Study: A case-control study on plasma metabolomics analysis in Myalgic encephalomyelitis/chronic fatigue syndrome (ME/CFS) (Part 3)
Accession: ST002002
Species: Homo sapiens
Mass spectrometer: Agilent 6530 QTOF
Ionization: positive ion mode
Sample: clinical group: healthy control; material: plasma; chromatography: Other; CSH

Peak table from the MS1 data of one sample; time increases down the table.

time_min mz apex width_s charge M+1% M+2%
9.36 135.083 7.0e3 266 - - -
9.36 136.069 3.3e3 3 - - -
9.36 989.834 3.2e3 19 - - -
9.36 897.748 3.1e3 7 - - -
9.36 165.112 2.9e3 9 - - -
9.36 151.098 2.7e3 9 - - -
9.38 159.030 2.5e3 4 - - -
9.39 219.206 2.3e3 8 - - -
9.40 886.756 5.9e3 5 - - -
9.40 924.778 2.9e3 6 - - -
9.40 901.785 2.5e3 5 - - -
9.41 126.103 2.6e3 5 - - -
9.41 863.695 8.3e3 4 1 73 31
9.41 135.085 5.2e3 5 - - -
9.41 936.791 3.6e3 8 1 84 -
9.41 900.769 3.3e3 3 - - -
9.41 254.823 2.8e3 37 - - -
9.41 1003.848 2.8e3 4 - - -
9.42 863.689 7.6e3 4 1 80 34
9.42 886.748 5.1e3 4 - - -
9.42 949.737 3.1e3 3 - - -
9.42 258.103 3.0e3 9 - - -
9.42 205.191 2.5e3 3 - - -
9.42 914.795 2.4e3 14 - - -
9.43 907.732 7.6e3 6 1 75 -
9.43 228.106 4.8e3 20 - - -
9.43 134.100 2.3e3 11 - - -
9.44 1028.860 5.1e3 8 1 65 27
9.44 910.759 2.4e3 4 - - -
9.46 1014.846 6.0e3 9 1 79 -
9.46 968.774 5.5e3 8 1 70 -
9.46 302.143 3.1e3 7 - - -
9.46 995.790 2.8e3 6 - - -
9.46 804.703 2.7e3 8 - - -
9.47 740.675 1.0e4 6 1 56 -
9.47 939.817 9.1e3 10 - - -
9.47 810.751 6.4e3 5 1 52 -
9.47 953.832 6.2e3 15 - - -
9.47 969.771 4.2e3 6 - - -
9.47 167.153 3.5e3 6 - - -
9.47 972.786 3.0e3 9 - - -
9.47 994.788 2.7e3 4 - - -
9.48 850.783 1.1e4 6 1 51 23
9.48 824.765 5.3e3 5 1 69 31
9.48 923.758 5.2e3 8 - - -
9.48 254.241 2.9e3 25 - - -
9.48 949.736 2.9e3 2 - - -
9.49 873.699 4.2e3 13 - - -
9.49 910.775 2.5e3 14 1 76 -
9.50 242.223 5.3e3 6 - - -
9.50 808.737 2.7e3 5 - - -
9.51 281.161 2.9e3 4 - - -
9.52 938.814 1.2e4 12 - - -
9.52 771.641 2.6e3 6 - - -
9.53 877.803 1.0e4 7 - - -
9.53 188.055 6.0e3 82 - - -
9.53 300.288 4.3e3 5 - - -
9.53 822.747 3.5e3 7 - - -
9.53 256.820 3.0e3 25 - - -
9.53 381.280 2.9e3 6 - - -
9.53 949.766 2.7e3 2 - - -
9.54 797.663 6.7e3 6 - - -
9.54 194.118 4.5e3 64 - - -
9.54 907.756 2.8e3 5 - - -
9.54 778.627 2.3e3 4 - - -
9.55 848.762 5.5e3 10 1 62 -
9.55 834.748 5.4e3 7 1 55 -
9.55 924.781 3.7e3 9 - - -
9.56 878.806 4.5e3 5 - - -
9.56 857.741 4.7e3 12 1 38 -
9.56 906.762 3.7e3 7 - - -
9.56 798.666 3.4e3 7 - - -
9.56 239.147 2.6e3 3 - - -
9.57 200.073 2.9e3 5 - - -
9.57 830.719 2.6e3 14 - - -
9.58 823.681 8.6e3 7 - - -
9.58 861.768 4.0e3 6 - - -
9.59 242.226 4.8e3 13 - - -
9.59 551.928 4.3e3 43 - - -
9.59 927.789 3.5e3 6 - - -
9.59 924.792 3.3e3 7 - - -
9.59 205.190 2.9e3 7 - - -
9.59 256.822 2.5e3 6 - - -
9.59 993.854 2.5e3 11 - - -
9.60 856.737 5.9e3 13 - - -
9.60 662.585 5.7e3 7 - - -
9.60 663.584 4.1e3 7 - - -
9.60 746.682 3.1e3 7 - - -
9.60 228.209 1.2e4 50 - - -
9.60 874.780 7.3e3 8 1 68 -
9.60 824.687 5.5e3 7 - - -
9.61 860.766 6.5e3 7 - - -
9.61 300.147 5.3e3 20 - - -
9.62 925.730 8.9e3 7 - - -
9.62 435.321 4.3e3 11 - - -
9.62 976.829 4.3e3 12 - - -
9.62 281.160 2.8e3 3 - - -
9.62 167.153 2.7e3 9 - - -
9.62 924.006 2.4e3 10 - - -
9.63 901.790 6.9e3 5 - - -
